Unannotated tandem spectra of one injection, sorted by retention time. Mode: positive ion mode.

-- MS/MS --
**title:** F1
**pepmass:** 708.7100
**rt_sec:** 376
#m/z	abundance
322.305	5.74
333.250	3.70
350.086	6.37
392.196	4.11
397.301	4.73
415.906	5.80
460.501	4.71
523.181	4.29
574.316	3.84
575.288	4.48
582.316	5.59
595.373	7.06
605.117	4.21
619.600	6.92
628.272	7.04
628.878	7.73
633.727	3.69
640.149	4.93
643.996	4.59
645.256	6.48
646.029	10.88
647.292	16.33
647.889	4.61
664.207	11.99
664.759	3.89
665.269	13.49
671.854	9.63
672.472	11.71
673.127	21.83
682.218	7.57
685.977	14.79
686.937	6.35
690.178	100.00
691.077	58.20
692.237	12.15
699.860	4.81

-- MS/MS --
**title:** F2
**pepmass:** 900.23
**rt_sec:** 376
#m/z	abundance
356.054	9.44
367.183	10.10
386.243	10.93
442.480	15.97
462.380	14.29
474.156	9.96
486.837	14.90
489.994	12.85
523.142	9.78
589.095	10.32
606.347	13.75
680.114	11.31
682.632	15.56
683.979	14.62
718.663	16.08
734.535	14.00
749.639	17.77
756.142	15.77
758.384	15.76
801.092	9.61
804.320	22.13
810.398	9.77
821.230	20.30
825.773	24.72
838.031	11.46
841.303	11.96
847.867	12.13
850.222	12.90
855.102	22.83
856.297	33.13
863.059	15.32
864.452	18.90
869.151	15.36
879.067	14.03
881.456	69.78
882.097	100.00

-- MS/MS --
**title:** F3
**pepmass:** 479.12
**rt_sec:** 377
#m/z	abundance
399.058	4.29
415.019	3.38
416.189	5.67
417.217	4.79
418.062	5.29
425.218	4.21
432.379	10.40
433.148	5.97
434.154	11.58
435.131	10.88
436.067	3.20
442.169	8.82
443.062	16.63
444.043	4.47
460.219	54.44
461.098	100.00
462.151	19.27

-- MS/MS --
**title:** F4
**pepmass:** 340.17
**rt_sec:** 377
#m/z	abundance
194.182	3.51
276.075	3.85
279.242	3.77
280.106	3.63
294.111	10.43
295.251	5.37
296.090	7.46
304.113	11.14
308.082	4.13
321.125	4.34
322.107	100.00
323.035	17.94
331.360	4.45

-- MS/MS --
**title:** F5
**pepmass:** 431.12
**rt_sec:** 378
#m/z	abundance
291.892	3.07
298.841	3.34
328.301	3.20
341.114	5.77
342.167	3.41
351.255	3.17
367.166	4.03
368.235	5.18
369.059	5.79
371.117	4.84
372.093	4.76
377.022	5.55
385.023	10.21
386.183	13.23
387.127	18.05
387.966	7.04
394.224	5.23
395.088	21.79
396.089	9.75
400.341	3.05
403.100	7.00
408.959	3.50
412.174	36.28
413.102	100.00
414.149	32.06
422.258	4.63

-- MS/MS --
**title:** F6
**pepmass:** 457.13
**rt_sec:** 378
#m/z	abundance
368.217	3.68
375.996	3.67
377.141	6.94
393.182	4.36
395.156	8.47
396.150	5.82
397.162	3.04
403.126	3.26
411.095	12.45
412.076	6.60
413.103	9.14
420.097	7.50
421.017	19.09
422.255	4.16
438.229	44.46
439.113	100.00
440.211	19.93

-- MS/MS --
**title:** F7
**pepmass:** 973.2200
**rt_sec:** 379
#m/z	abundance
323.080	22.99
385.675	12.90
387.067	15.35
427.262	38.89
525.417	35.22
530.955	13.77
535.202	5.24
596.526	6.34
648.342	22.99
658.386	15.99
667.641	13.55
669.757	14.16
695.035	4.49
718.393	29.38
728.110	8.37
763.086	14.96
775.954	12.06
785.099	15.41
842.204	12.47
844.589	13.88
877.093	13.86
900.137	5.17
908.386	24.82
910.257	11.02
918.422	24.70
928.443	15.31
936.921	25.09
943.122	11.23
954.070	100.00
954.783	29.64

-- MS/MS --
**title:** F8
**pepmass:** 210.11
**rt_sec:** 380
#m/z	abundance
149.982	7.28
164.067	12.71
165.994	4.46
167.968	4.29
178.079	4.03
182.114	4.76
192.044	100.00
193.046	28.10

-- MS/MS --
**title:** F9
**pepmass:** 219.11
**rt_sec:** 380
#m/z	abundance
129.870	37.97
131.903	18.55
133.063	3.19
146.012	3.70
147.137	5.55
151.140	3.04
152.999	9.18
159.009	12.72
161.070	5.32
162.111	4.04
163.148	8.20
169.045	3.33
173.095	15.48
173.963	7.53
174.969	17.14
176.040	8.02
176.912	37.66
188.095	38.21
189.178	4.67
191.040	23.12
196.015	8.86
200.042	13.59
201.057	100.00
202.128	19.65
203.247	5.02
204.193	6.71

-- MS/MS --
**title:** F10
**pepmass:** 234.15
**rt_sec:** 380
#m/z	abundance
88.990	3.02
96.003	4.13
134.106	3.14
160.995	6.98
161.971	3.45
171.000	3.03
175.094	5.45
176.078	3.10
177.984	4.09
188.122	21.23
189.040	3.28
190.106	14.26
191.077	10.85
192.074	16.03
202.157	4.34
203.103	3.85
205.029	3.36
206.083	22.32
216.023	100.00
217.108	21.10
219.030	3.14
225.077	3.82

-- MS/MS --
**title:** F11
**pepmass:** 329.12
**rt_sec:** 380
#m/z	abundance
212.899	3.51
255.123	3.48
265.151	3.99
266.082	3.02
267.169	4.65
268.081	5.41
269.104	5.43
275.149	4.38
283.087	20.21
284.107	8.06
285.119	12.85
293.026	18.23
294.068	9.55
301.146	3.04
310.201	22.75
311.047	100.00
312.027	22.73
319.878	6.82

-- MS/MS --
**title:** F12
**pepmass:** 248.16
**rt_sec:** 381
#m/z	abundance
160.090	3.48
174.207	3.66
188.034	8.67
189.029	4.97
189.892	3.61
192.094	5.93
201.977	15.31
203.042	10.00
204.055	15.71
205.109	5.39
206.092	45.95
212.255	4.06
213.164	5.15
216.048	4.52
220.143	9.97
230.014	100.00
231.103	24.46
233.225	4.93
239.265	7.42

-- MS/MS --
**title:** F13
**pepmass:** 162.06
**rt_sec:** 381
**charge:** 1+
#m/z	abundance
118.853	37.72
119.866	100.00
134.069	6.48
137.916	3.05
144.092	7.24

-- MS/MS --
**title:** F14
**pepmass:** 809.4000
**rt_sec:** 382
#m/z	abundance
273.297	5.34
335.174	3.09
453.900	3.51
525.249	6.91
587.306	3.50
610.158	4.53
617.995	3.46
633.070	3.36
641.259	3.59
668.687	4.46
720.232	4.15
721.278	3.21
727.214	6.10
738.154	4.21
745.930	4.22
747.642	3.30
756.128	5.65
762.652	4.35
763.504	4.23
765.115	9.00
772.305	3.66
773.112	22.28
789.295	4.80
791.090	100.00
791.907	18.20
792.459	5.64
799.792	5.40

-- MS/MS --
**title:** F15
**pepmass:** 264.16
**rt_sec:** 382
#m/z	abundance
190.075	4.04
204.076	4.32
205.180	3.52
215.097	22.91
218.018	8.59
220.136	6.52
228.082	4.21
232.072	4.04
236.089	4.50
246.124	100.00
247.110	7.82
255.021	3.55

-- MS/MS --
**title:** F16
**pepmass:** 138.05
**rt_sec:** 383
#m/z	abundance
59.957	7.27
69.006	11.84
81.958	20.19
93.025	7.24
93.861	10.17
95.036	17.32
95.895	100.00
96.929	20.79
109.973	80.42
110.937	46.05
114.918	9.97
121.071	43.36

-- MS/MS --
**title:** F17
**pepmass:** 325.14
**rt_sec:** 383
#m/z	abundance
261.066	3.95
263.200	4.03
265.117	5.65
268.152	17.65
269.162	27.91
279.139	10.48
280.065	4.59
281.156	10.05
289.004	12.24
290.116	3.94
293.037	4.20
297.022	3.40
307.053	100.00
308.053	18.43
316.777	3.06

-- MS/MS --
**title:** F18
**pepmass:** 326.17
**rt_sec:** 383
#m/z	abundance
214.197	3.59
262.131	3.50
266.063	4.59
268.125	4.94
269.131	6.43
270.050	5.31
280.157	8.76
281.112	4.59
282.069	9.55
290.057	14.32
291.051	3.20
294.003	3.97
298.017	5.09
308.084	100.00
309.029	20.13

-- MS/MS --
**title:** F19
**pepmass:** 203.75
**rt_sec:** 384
#m/z	abundance
125.960	41.26
128.883	5.04
143.025	10.13
143.921	19.75
145.941	3.25
147.006	3.91
148.007	4.42
154.110	3.84
157.014	8.03
158.087	13.23
159.027	7.21
160.164	10.47
161.128	11.69
162.144	15.50
167.935	12.93
170.943	6.00
172.190	5.07
172.994	4.53
174.072	6.02
175.118	25.93
176.007	28.74
182.864	4.14
184.956	90.23
186.000	100.00
186.837	6.76
188.225	11.17
189.111	7.91
191.865	4.84
195.119	5.30

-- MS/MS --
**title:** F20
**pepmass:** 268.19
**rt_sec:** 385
#m/z	abundance
208.102	9.79
211.886	3.10
222.137	17.81
223.032	3.51
224.140	12.63
232.042	7.05
240.048	6.68
250.086	100.00
251.026	7.84
259.037	4.08

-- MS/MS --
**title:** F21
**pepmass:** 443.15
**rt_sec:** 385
#m/z	abundance
354.166	3.49
379.162	4.39
380.110	3.36
381.234	5.80
382.159	5.08
383.119	3.65
388.873	3.50
396.368	3.02
397.128	9.32
398.234	9.73
399.236	11.22
400.161	5.44
406.235	5.46
407.042	16.86
412.147	3.33
414.238	3.58
424.169	33.50
425.063	100.00
426.097	29.13
433.708	3.89

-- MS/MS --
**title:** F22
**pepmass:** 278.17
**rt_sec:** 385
#m/z	abundance
162.930	5.39
178.117	3.39
204.041	4.84
214.154	3.84
216.087	12.44
218.155	8.31
219.148	4.79
232.093	16.96
233.055	5.09
234.059	15.58
235.082	4.24
235.985	4.42
242.192	6.27
246.120	5.38
250.160	4.96
260.159	100.00
261.037	14.83
268.794	5.31

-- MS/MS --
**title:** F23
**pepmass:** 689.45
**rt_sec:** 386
#m/z	abundance
282.966	3.58
479.716	3.98
486.971	3.82
504.320	3.20
512.169	3.55
559.458	5.44
612.248	4.63
617.269	6.78
625.108	4.11
627.044	7.00
636.318	7.12
637.202	5.08
645.216	19.27
646.374	7.92
653.015	20.19
654.035	12.22
658.201	7.19
661.005	5.31
663.025	7.67
671.143	100.00
672.191	30.03
680.272	7.17

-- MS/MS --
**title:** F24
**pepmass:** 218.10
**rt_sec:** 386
#m/z	abundance
87.945	3.78
139.069	4.23
145.074	4.18
146.158	3.56
156.100	5.23
158.018	15.32
159.111	3.06
159.911	4.23
162.107	3.37
167.923	25.42
172.018	11.17
173.049	11.75
174.054	13.38
175.114	5.93
175.992	11.35
176.896	3.83
182.067	4.55
185.858	15.52
190.050	19.69
200.090	100.00
201.064	25.32
203.112	15.39

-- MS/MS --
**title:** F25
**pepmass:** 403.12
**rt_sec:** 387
#m/z	abundance
300.036	3.25
330.264	3.36
340.950	7.28
342.243	5.53
343.060	8.15
350.104	3.29
357.102	16.83
358.239	11.14
359.142	15.75
360.364	5.20
367.095	9.90
367.697	4.01
368.277	4.91
371.081	3.47
374.964	3.15
384.030	11.63
385.115	100.00
386.093	20.61
394.078	4.22

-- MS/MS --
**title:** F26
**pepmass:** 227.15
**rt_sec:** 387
#m/z	abundance
151.154	3.33
152.121	3.15
167.016	7.06
167.929	4.42
179.184	3.06
181.022	11.42
181.948	3.30
183.119	8.55
190.935	7.23
199.091	16.82
209.076	100.00
210.004	18.46
218.772	7.92

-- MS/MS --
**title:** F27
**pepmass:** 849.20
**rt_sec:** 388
#m/z	abundance
383.250	11.18
415.030	10.13
423.081	8.17
426.451	6.54
469.917	8.51
484.394	13.10
490.733	6.56
519.206	10.82
536.184	5.86
566.323	7.65
570.141	12.61
572.782	6.46
581.368	6.27
608.055	14.11
610.946	11.97
674.198	13.65
702.213	7.45
714.697	15.26
718.153	7.92
741.347	6.24
767.340	15.23
769.250	9.81
771.648	12.49
775.493	5.77
786.949	12.32
790.804	12.40
793.618	13.44
795.287	14.83
797.498	5.73
803.181	14.50
805.339	16.80
812.276	16.39
813.308	22.40
830.207	38.57
831.011	100.00
839.594	8.73

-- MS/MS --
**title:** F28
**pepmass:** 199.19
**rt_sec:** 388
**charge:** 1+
#m/z	abundance
68.881	4.20
83.893	3.93
94.896	4.98
97.117	3.37
110.965	3.84
115.045	3.20
122.144	5.35
135.135	4.86
153.159	11.54
156.132	5.83
157.007	4.74
157.980	13.55
163.042	10.47
166.993	7.84
171.111	13.04
181.029	100.00
182.009	15.93

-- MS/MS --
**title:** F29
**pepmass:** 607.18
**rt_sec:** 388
#m/z	abundance
502.280	3.95
509.023	3.51
518.276	4.48
526.801	5.42
543.271	3.58
545.120	10.11
546.185	6.00
553.908	3.32
561.103	4.23
562.260	4.58
563.189	9.75
566.040	4.86
570.523	6.22
571.103	10.69
571.614	4.42
572.182	4.40
588.182	25.07
589.059	100.00
590.123	24.73
597.902	10.44

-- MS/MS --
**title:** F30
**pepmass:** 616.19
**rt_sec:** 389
#m/z	abundance
383.116	3.17
445.064	4.38
499.312	4.10
519.096	3.11
530.285	3.25
536.212	7.28
552.212	3.45
555.281	3.29
562.826	5.42
570.056	5.96
571.160	7.80
572.118	8.00
580.287	22.85
581.104	9.34
585.061	3.31
597.197	17.09
598.082	100.00
599.163	44.75
607.183	9.34

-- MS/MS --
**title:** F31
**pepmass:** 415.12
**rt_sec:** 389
#m/z	abundance
335.056	3.24
353.050	8.67
355.110	7.06
369.100	12.92
370.182	8.00
371.307	13.17
372.126	3.74
378.326	5.14
379.123	18.01
380.102	6.39
383.121	4.56
387.075	4.48
396.155	16.02
397.133	100.00
398.173	22.75
405.749	5.12
406.481	3.73

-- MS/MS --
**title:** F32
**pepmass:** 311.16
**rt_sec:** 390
#m/z	abundance
249.089	6.50
265.092	9.61
266.033	4.17
267.037	8.50
275.065	10.59
279.196	3.28
293.081	100.00
294.070	17.91
311.159	6.41

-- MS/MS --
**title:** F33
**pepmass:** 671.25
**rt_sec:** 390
#m/z	abundance
276.236	3.61
304.190	4.35
337.008	5.01
454.145	3.28
510.141	3.29
524.294	5.62
538.264	5.66
539.294	3.66
547.163	3.31
568.703	3.02
571.339	8.72
572.907	8.03
584.109	3.40
590.637	3.04
591.199	15.00
595.358	4.50
606.284	4.60
607.235	4.41
610.397	7.81
612.013	4.18
618.361	4.68
624.223	4.69
625.445	9.95
626.122	6.62
627.242	22.41
634.570	6.63
635.251	29.13
636.103	4.90
642.246	3.62
648.974	5.07
652.402	19.27
653.109	100.00
654.089	41.65
657.149	4.00
661.780	14.22

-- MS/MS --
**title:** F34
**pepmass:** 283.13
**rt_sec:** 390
#m/z	abundance
195.049	7.15
211.127	3.34
219.018	3.49
220.257	3.65
221.181	5.15
222.192	7.09
223.137	5.82
224.142	4.02
236.100	4.67
237.017	15.10
238.109	5.39
239.083	6.96
240.078	4.71
241.153	3.27
247.067	9.01
248.043	3.69
255.048	6.80
264.208	27.03
265.132	100.00
266.204	17.92

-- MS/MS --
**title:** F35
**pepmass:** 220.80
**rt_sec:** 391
#m/z	abundance
100.921	3.10
109.114	3.34
120.943	3.17
122.134	3.85
136.026	5.86
136.859	3.58
146.966	3.68
148.041	5.08
150.951	5.74
152.134	3.60
153.095	3.07
157.071	3.55
160.047	3.97
161.004	9.87
162.001	6.17
164.112	4.79
164.942	9.23
173.922	19.69
175.105	18.43
175.993	18.37
177.096	15.24
177.973	17.59
178.906	8.15
185.012	4.92
187.987	3.84
189.147	5.82
190.174	4.16
191.157	5.39
192.138	16.85
193.115	17.40
202.106	97.16
203.010	100.00
204.092	12.65
205.157	9.00
211.154	3.56
211.994	5.64

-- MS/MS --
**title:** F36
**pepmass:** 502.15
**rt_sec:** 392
#m/z	abundance
412.250	4.86
422.019	3.52
439.035	5.26
440.308	3.82
448.103	5.30
448.975	4.98
456.146	13.71
457.065	4.25
458.246	17.99
465.397	4.86
466.192	22.73
467.017	16.15
470.289	4.29
483.129	8.20
484.063	100.00
485.000	32.76
493.560	4.19

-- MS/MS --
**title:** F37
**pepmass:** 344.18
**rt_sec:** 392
#m/z	abundance
147.039	4.57
192.155	3.04
280.291	4.53
282.152	7.04
284.081	7.44
285.176	3.00
298.026	8.32
299.000	4.50
300.102	11.92
308.133	12.48
309.091	7.78
312.197	3.68
325.319	3.03
326.073	100.00
327.012	28.98
334.745	5.08

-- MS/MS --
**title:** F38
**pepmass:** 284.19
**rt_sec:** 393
#m/z	abundance
95.901	5.65
127.090	4.71
139.874	9.74
158.070	100.00
170.042	18.46
224.037	6.34
238.062	9.96
239.174	4.48
240.223	6.40
248.183	9.76
256.065	7.89
266.086	69.63
266.907	13.29

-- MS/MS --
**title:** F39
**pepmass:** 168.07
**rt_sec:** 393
#m/z	abundance
83.965	4.51
95.912	2.84
98.010	6.50
107.039	2.69
108.092	4.01
108.997	2.28
110.116	5.23
111.012	3.09
112.066	9.63
122.007	7.47
123.066	6.02
123.983	12.83
124.953	4.35
125.981	66.06
126.994	4.10
136.105	3.65
137.950	20.80
139.154	3.75
139.978	13.53
141.087	3.15
149.871	56.74
151.052	11.94
158.971	2.98
168.071	100.00

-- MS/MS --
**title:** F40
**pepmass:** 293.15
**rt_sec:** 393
#m/z	abundance
205.171	6.37
221.048	3.18
222.117	5.17
231.084	6.42
232.165	4.11
233.051	6.26
246.155	4.84
247.110	12.76
248.107	4.66
249.165	11.85
257.088	7.23
261.032	3.47
265.052	7.27
274.113	16.15
275.071	100.00
276.092	19.01

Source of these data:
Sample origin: Ircinia campana
Instrument: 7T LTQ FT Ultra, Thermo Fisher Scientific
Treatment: inhalant reef water
Material: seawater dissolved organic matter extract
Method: reverse phase LC, positive ESI, FT-ICR
Setting: near-shore hard bottom reef
Data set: MetaboLights MTBLS281 - GNPS Sponge exhalent seawater contains a unique chemical profile of dissolved organic matter
Accession: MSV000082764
